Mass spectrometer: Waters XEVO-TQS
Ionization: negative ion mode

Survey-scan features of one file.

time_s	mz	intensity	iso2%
471	329.369	6.2e7	-
471	329.497	5.6e7	-
481	179.020	3.9e7	-
485	255.541	1.3e8	-
485	255.605	1.3e8	-
487	255.029	1.3e8	-
487	255.349	1.3e8	-
487	255.413	1.3e8	-
496	802.429	1.1e8	-
496	475.413	6.0e7	-
496	475.221	5.7e7	-
496	475.285	5.6e7	-
496	474.965	5.5e7	-
496	521.125	5.4e7	-
496	475.093	5.4e7	-
496	475.349	5.4e7	-
496	475.157	5.0e7	-
496	521.381	5.0e7	-
496	475.477	4.9e7	-
496	475.733	4.9e7	-
496	475.029	4.8e7	-
496	475.541	4.7e7	-
496	521.189	4.6e7	-
496	475.605	4.6e7	-
496	521.510	4.6e7	-
496	474.901	4.6e7	-
496	521.061	4.5e7	-
496	475.861	4.4e7	-
496	475.669	4.3e7	-
496	520.997	4.3e7	-
496	520.933	4.1e7	-
496	736.170	4.0e7	-
496	178.956	3.9e7	-
498	802.493	1.3e8	-
498	802.237	1.2e8	-
498	802.173	1.2e8	-
498	802.621	1.2e8	-
498	803.133	1.2e8	-
498	802.557	1.2e8	-
498	802.685	1.2e8	-
498	802.109	1.2e8	-
498	803.069	1.1e8	-
498	803.005	1.1e8	-
498	802.045	1.1e8	-
498	802.749	1.1e8	-
498	803.261	1.0e8	-
498	802.877	1.0e8	-
498	803.389	9.5e7	-
498	802.941	9.3e7	-
498	801.981	8.7e7	-
498	803.325	8.4e7	-
498	803.453	8.3e7	-
498	803.517	7.5e7	-
498	803.581	7.3e7	-
498	801.917	6.7e7	-
498	803.646	6.3e7	-
498	803.709	5.8e7	-
498	803.773	5.3e7	-
498	803.902	4.8e7	-
498	804.030	4.6e7	-
498	804.094	4.6e7	-
498	804.222	4.6e7	-
498	801.853	4.5e7	-
498	803.966	4.2e7	-
498	804.350	4.1e7	-
498	804.414	3.9e7	-
500	802.301	1.2e8	-
500	802.365	1.2e8	-
500	802.813	1.1e8	-
500	824.387	8.8e7	-
500	824.195	8.7e7	-
500	824.131	8.5e7	-
500	824.067	8.4e7	-
500	824.515	8.4e7	-
500	824.323	8.3e7	-
500	824.259	8.1e7	-
500	824.451	8.0e7	-
500	824.771	8.0e7	-
500	825.028	7.9e7	-
500	824.579	7.8e7	-
500	825.156	7.7e7	-
500	824.643	7.6e7	-
500	824.835	7.6e7	-
500	824.707	7.5e7	-
500	824.003	7.4e7	-
500	825.091	7.4e7	-
500	825.220	7.3e7	-
500	824.899	6.8e7	-
500	824.964	6.7e7	-
500	825.284	6.6e7	-
500	825.348	6.5e7	-
500	825.476	5.9e7	-
500	825.412	5.8e7	-
500	823.939	5.3e7	-
500	825.540	5.0e7	-
500	803.838	4.6e7	-
500	800.573	4.3e7	-
500	800.189	4.1e7	-
500	800.509	4.0e7	-
500	804.286	3.9e7	-
502	790.970	1.3e8	-
502	803.197	1.0e8	-
502	792.378	5.1e7	-
502	792.442	5.0e7	-
502	804.158	4.9e7	-
502	792.570	4.3e7	-
502	792.506	4.2e7	-
502	800.445	4.0e7	-
504	791.034	1.3e8	-
504	790.522	1.3e8	-
504	790.458	1.3e8	-
504	790.394	1.3e8	-
504	790.330	1.3e8	-
504	790.266	1.3e8	-
504	790.138	1.3e8	-
504	790.074	1.3e8	-
504	790.586	1.3e8	-
504	791.162	1.3e8	-
504	790.714	1.3e8	-
504	791.226	1.3e8	-
504	790.650	1.3e8	-
504	791.098	1.3e8	-
504	790.842	1.3e8	-
504	790.010	1.3e8	-
504	790.906	1.3e8	-
504	790.778	1.3e8	-
504	791.290	1.3e8	-
504	791.418	1.3e8	-
504	791.482	1.3e8	-
504	791.354	1.2e8	-
504	791.546	1.2e8	-
504	789.946	1.1e8	-
504	791.674	9.3e7	-
504	791.610	9.1e7	-
504	792.122	8.6e7	-
504	791.994	8.2e7	-
504	791.738	8.2e7	-
504	789.882	8.0e7	-
504	792.058	7.8e7	-
504	828.036	7.8e7	-
504	791.802	7.6e7	-
504	826.244	7.5e7	-
504	828.292	7.4e7	-
504	791.930	7.4e7	-
504	791.866	7.3e7	-
504	826.308	7.2e7	-
504	828.485	7.1e7	-
504	826.180	7.1e7	-
504	828.164	7.1e7	-
504	828.100	6.9e7	-
504	826.116	6.8e7	-
504	828.356	6.8e7	-
504	828.548	6.8e7	-
504	828.228	6.8e7	-
504	826.372	6.8e7	-
504	828.677	6.8e7	-
504	792.186	6.5e7	-
504	826.564	6.4e7	-
504	829.253	6.4e7	-
504	826.436	6.4e7	-
504	828.420	6.4e7	-
504	828.612	6.2e7	-
504	792.250	6.1e7	-
504	829.125	6.0e7	-
504	829.189	5.8e7	-
504	826.500	5.7e7	-
504	826.052	5.7e7	-
504	792.314	5.7e7	-
504	827.972	5.7e7	-
504	829.317	5.6e7	-
504	827.140	5.5e7	-
504	829.061	5.5e7	-
504	826.756	5.5e7	-
504	827.204	5.5e7	-
504	826.884	5.4e7	-
504	825.988	5.4e7	-
504	789.818	5.3e7	-
504	827.012	5.2e7	-
504	828.805	5.2e7	-
504	828.741	5.2e7	-
504	826.628	5.1e7	-
504	828.933	5.0e7	-
504	827.076	4.9e7	-
504	828.869	4.9e7	-
504	828.997	4.8e7	-
504	829.381	4.7e7	-
504	827.332	4.7e7	-
504	826.692	4.6e7	-
504	829.445	4.4e7	-
504	826.820	4.4e7	-
504	827.268	4.3e7	-
504	829.509	4.2e7	-
504	829.573	4.0e7	-
504	827.460	4.0e7	-
504	826.948	4.0e7	-
506	790.202	1.3e8	-
508	850.251	1.3e8	-
510	850.315	1.3e8	-
510	849.995	1.3e8	-
510	850.059	1.3e8	-
510	850.187	1.3e8	-
510	850.122	1.3e8	-
510	849.930	1.3e8	-
510	849.866	7.3e7	-
512	762.034	1.3e8	-
512	762.098	1.3e8	-
512	762.162	1.3e8	-
512	762.226	1.3e8	-
512	762.290	1.3e8	-
512	762.354	1.3e8	-
512	762.418	1.3e8	-
512	762.482	1.3e8	-
512	762.546	1.3e8	-
512	762.610	1.3e8	-
512	762.674	1.3e8	-
512	283.331	9.3e7	-
512	283.459	9.1e7	-
512	283.523	8.5e7	-
512	283.075	8.4e7	-
512	283.587	8.2e7	-
512	283.395	8.0e7	-
512	283.267	7.9e7	-
512	283.203	7.8e7	-
512	283.139	7.3e7	-
514	762.738	1.3e8	-
514	762.802	1.3e8	-
514	762.866	1.3e8	-
514	762.930	1.3e8	-
514	762.994	1.3e8	-
514	763.634	1.3e8	-
514	763.442	1.3e8	-
514	763.378	1.3e8	-
514	763.314	1.3e8	-
514	763.250	1.3e8	-
514	763.186	1.3e8	-
514	763.122	1.3e8	-
514	763.058	1.3e8	-
514	761.970	1.3e8	-
516	763.570	1.3e8	-
516	763.506	1.3e8	-
518	761.906	1.3e8	-
520	763.826	1.3e8	-
520	763.762	1.3e8	-
520	763.698	1.3e8	-
520	764.018	1.3e8	-
520	764.082	1.3e8	-
520	764.146	1.3e8	-
520	763.890	1.3e8	-
520	761.842	1.3e8	-
520	763.954	1.3e8	-
520	764.210	1.2e8	-
520	764.338	1.1e8	-
520	764.274	1.1e8	-
520	764.402	9.4e7	-
520	764.466	8.7e7	-
520	761.778	8.1e7	-
520	764.530	7.0e7	-
520	788.089	6.6e7	-
520	788.153	6.5e7	-
520	788.281	6.4e7	-
520	788.025	6.1e7	-
520	789.049	6.0e7	-
520	788.601	6.0e7	-
520	764.786	5.9e7	-
520	788.985	5.5e7	-
520	789.177	5.5e7	-
520	788.921	5.3e7	-
520	761.714	4.5e7	-
520	787.961	4.3e7	-
520	765.106	3.9e7	-
522	339.037	9.3e7	-
522	136.051	8.5e7	-
522	788.473	7.0e7	-
522	788.345	6.8e7	-
522	788.537	6.5e7	-
522	788.217	6.5e7	-
522	789.113	6.4e7	-
522	788.665	6.3e7	-
522	788.729	5.6e7	-
522	788.793	5.5e7	-
522	789.241	5.4e7	-
522	135.474	4.9e7	-
522	789.433	4.8e7	-
522	789.369	4.8e7	-
522	788.857	4.8e7	-
522	325.847	4.8e7	-
524	135.987	9.7e7	-
524	136.115	9.4e7	-
524	325.719	8.5e7	-
524	136.307	7.3e7	-
524	788.409	7.0e7	-
524	325.783	6.9e7	-
524	789.305	5.2e7	-
524	136.371	4.9e7	-
524	325.911	4.8e7	-
524	61.443	4.2e7	-
524	789.497	4.2e7	-
526	325.207	1.3e8	-
526	311.312	1.2e8	-
526	311.376	1.1e8	-
526	311.440	1.1e8	-
526	338.909	1.1e8	-
526	311.504	1.1e8	-
526	136.179	9.2e7	-
526	135.859	8.3e7	-
526	339.549	6.5e7	-
526	339.677	6.2e7	-
526	339.741	5.5e7	-
526	297.034	4.2e7	-
526	326.231	3.9e7	-
528	297.162	4.6e7	-
528	297.098	4.4e7	-
534	826.628	1.3e8	-
534	826.564	1.3e8	-
534	826.500	1.3e8	-
534	826.436	1.3e8	-
534	826.372	1.3e8	-
534	826.308	1.3e8	-
534	826.244	1.3e8	-
534	826.692	1.3e8	-
534	826.052	1.3e8	-
534	827.140	1.2e8	-
534	827.332	1.2e8	-
534	825.988	1.2e8	-
534	827.204	1.2e8	-
534	827.268	1.2e8	-
534	827.524	1.1e8	-
534	826.948	1.1e8	-
534	827.460	1.1e8	-
534	827.396	1.1e8	-
534	827.588	1.0e8	-
534	827.652	9.3e7	-
534	827.716	8.3e7	-
534	825.924	8.2e7	-
534	827.780	7.2e7	-
534	827.908	6.5e7	-
534	827.844	6.3e7	-
534	827.972	5.9e7	-
534	825.860	5.1e7	-
536	826.180	1.3e8	-
536	826.116	1.3e8	-
536	826.756	1.3e8	-
536	827.076	1.3e8	-
536	827.012	1.2e8	-
538	325.399	1.3e8	-
538	311.120	1.3e8	-
538	311.184	1.3e8	-
538	310.992	1.3e8	-
538	826.820	1.3e8	-
538	311.248	1.3e8	-
538	311.056	1.3e8	-
538	826.884	1.3e8	-
538	135.795	9.4e7	-
538	135.667	8.5e7	-
538	828.228	6.4e7	-
538	828.100	6.0e7	-
538	828.164	5.9e7	-
538	324.630	5.6e7	-
538	168.454	4.8e7	-
538	296.841	3.9e7	-
538	297.354	3.9e7	-
540	325.143	1.3e8	-
540	325.271	1.3e8	-
540	324.887	1.3e8	-
540	325.463	1.3e8	-
540	324.759	1.3e8	-
540	310.928	1.3e8	-
540	325.335	1.3e8	-
540	310.864	1.2e8	-
540	325.591	1.2e8	-
540	325.527	1.1e8	-
540	168.774	1.1e8	-
540	168.902	1.1e8	-
540	168.710	1.1e8	-
540	324.695	1.0e8	-
540	61.763	9.8e7	-
540	61.891	9.4e7	-
540	61.827	9.3e7	-
540	168.646	9.1e7	-
540	61.955	9.0e7	-
540	61.699	9.0e7	-
540	311.632	8.9e7	-
540	62.083	8.9e7	-
540	62.019	8.7e7	-
540	168.582	8.3e7	-
540	62.147	8.3e7	-
540	61.635	8.1e7	-
540	135.731	8.1e7	-
540	62.211	7.5e7	-
540	135.603	7.2e7	-
540	168.518	6.9e7	-
540	338.717	6.0e7	-
540	61.507	5.5e7	-
540	828.036	5.4e7	-
540	296.906	5.1e7	-
540	311.761	4.9e7	-
540	296.970	4.3e7	-
540	61.443	4.2e7	-
542	325.015	1.3e8	-
542	325.079	1.3e8	-
